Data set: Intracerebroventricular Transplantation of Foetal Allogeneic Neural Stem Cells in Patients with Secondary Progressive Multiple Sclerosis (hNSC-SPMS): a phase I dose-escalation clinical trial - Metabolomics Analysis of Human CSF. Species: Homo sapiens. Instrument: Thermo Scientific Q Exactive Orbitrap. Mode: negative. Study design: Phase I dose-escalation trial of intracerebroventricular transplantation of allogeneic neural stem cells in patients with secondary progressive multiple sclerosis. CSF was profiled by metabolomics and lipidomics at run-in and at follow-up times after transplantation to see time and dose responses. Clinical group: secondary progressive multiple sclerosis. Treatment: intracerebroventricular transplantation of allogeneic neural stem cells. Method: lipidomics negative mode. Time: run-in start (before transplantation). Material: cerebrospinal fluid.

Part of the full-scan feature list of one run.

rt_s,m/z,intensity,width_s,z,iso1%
211,843.661,4.3e4,4,1,44
211,817.646,2.5e4,3,-,-
211,832.609,2.1e4,6,-,-
211,395.390,2.0e4,7,-,-
211,161.045,1.4e4,29,-,-
211,656.556,1.3e4,4,-,-
211,235.145,1.2e4,13,-,-
211,198.124,1.1e4,18,-,-
211,846.624,1.1e5,4,1,53
211,869.676,6.0e4,4,1,60
211,1265.300,1.7e4,2,-,-
211,218.999,1.3e4,23,-,-
211,674.099,1.3e4,5,-,-
211,727.109,1.1e4,6,-,-
212,200.129,1.5e4,48,-,-
212,194.093,1.4e4,19,-,-
212,849.599,1.3e4,2,-,-
212,175.087,1.1e4,12,-,-
212,167.019,1.1e4,8,-,-
212,229.144,8.1e3,3,-,-
212,378.984,1.0e4,5,-,-
212,285.027,9.5e3,4,-,-
213,438.821,8.8e3,4,-,-
213,361.990,1.6e4,6,-,-
214,431.033,1.0e4,6,-,-
214,857.677,2.8e4,6,1,60
214,254.949,1.2e4,12,-,-
214,226.108,1.0e4,12,-,-
214,223.120,1.0e4,7,-,-
214,285.271,9.9e3,7,-,-
214,152.082,9.8e3,8,-,-
214,171.014,9.4e3,3,-,-
214,223.375,2.6e4,3,-,-
214,222.684,1.6e4,6,-,-
215,874.666,2.5e4,4,1,78
215,845.676,2.5e4,4,1,51
215,231.090,1.2e4,5,-,-
215,148.051,9.4e3,5,-,-
215,848.652,1.6e4,3,-,-
215,393.963,1.1e4,6,-,-
215,159.102,1.1e4,7,-,-
215,135.055,1.1e4,4,-,-
215,684.586,1.0e4,2,-,-
215,181.053,8.1e3,4,-,-
215,306.201,7.9e3,3,-,-
215,250.145,7.8e3,2,-,-
216,208.950,2.0e4,84,-,-
216,548.425,1.4e4,11,-,-
216,146.081,1.3e4,51,-,-
216,265.156,9.0e3,7,-,-
216,218.876,8.4e3,2,-,-
216,729.590,1.8e4,3,-,-
216,270.146,1.0e4,17,-,-
216,501.088,9.2e3,8,-,-
216,196.109,8.1e3,3,-,-
217,627.521,3.2e4,4,-,-
217,253.156,1.1e4,10,-,-
217,243.135,1.0e4,5,-,-
217,204.124,9.4e3,6,-,-
217,618.486,2.2e4,15,-,-
218,223.376,2.3e4,5,-,-
218,233.155,1.2e4,25,-,-
218,199.046,1.1e4,8,-,-
218,270.252,9.6e3,4,-,-
218,245.151,9.6e3,5,-,-
218,147.055,8.1e3,3,-,-
218,341.208,7.7e3,3,-,-
219,397.245,1.2e4,41,-,-
219,619.484,8.6e3,6,-,-
219,554.347,8.6e3,4,-,-
219,438.821,7.2e3,5,-,-
219,779.518,1.1e4,8,-,-
220,617.483,5.3e4,16,-,-
220,200.173,1.1e4,9,-,-
220,655.553,5.0e4,3,1,40
220,131.070,1.1e4,10,-,-
220,231.090,9.2e3,13,-,-
220,215.129,9.0e3,5,-,-
221,167.019,9.4e3,6,-,-
221,195.077,9.1e3,8,-,-
221,391.316,8.0e3,6,-,-
221,187.133,7.9e3,4,-,-
221,755.528,1.4e4,10,-,-
221,485.004,1.1e4,6,-,-
221,156.980,1.0e4,9,-,-
221,205.997,8.9e3,7,-,-
221,156.102,1.3e4,49,-,-
221,779.573,1.3e4,8,-,-
222,605.447,1.7e4,13,-,-
222,782.547,1.5e4,12,-,-
222,205.159,1.0e4,16,-,-
222,182.118,9.2e3,10,-,-
222,567.007,8.5e3,5,-,-
222,285.271,1.0e4,26,-,-
222,243.135,9.0e3,5,-,-
222,292.204,7.8e3,4,-,-
222,478.217,7.5e3,4,-,-
223,222.684,1.2e4,6,-,-
223,674.568,9.7e3,6,-,-
223,330.292,8.5e3,3,-,-
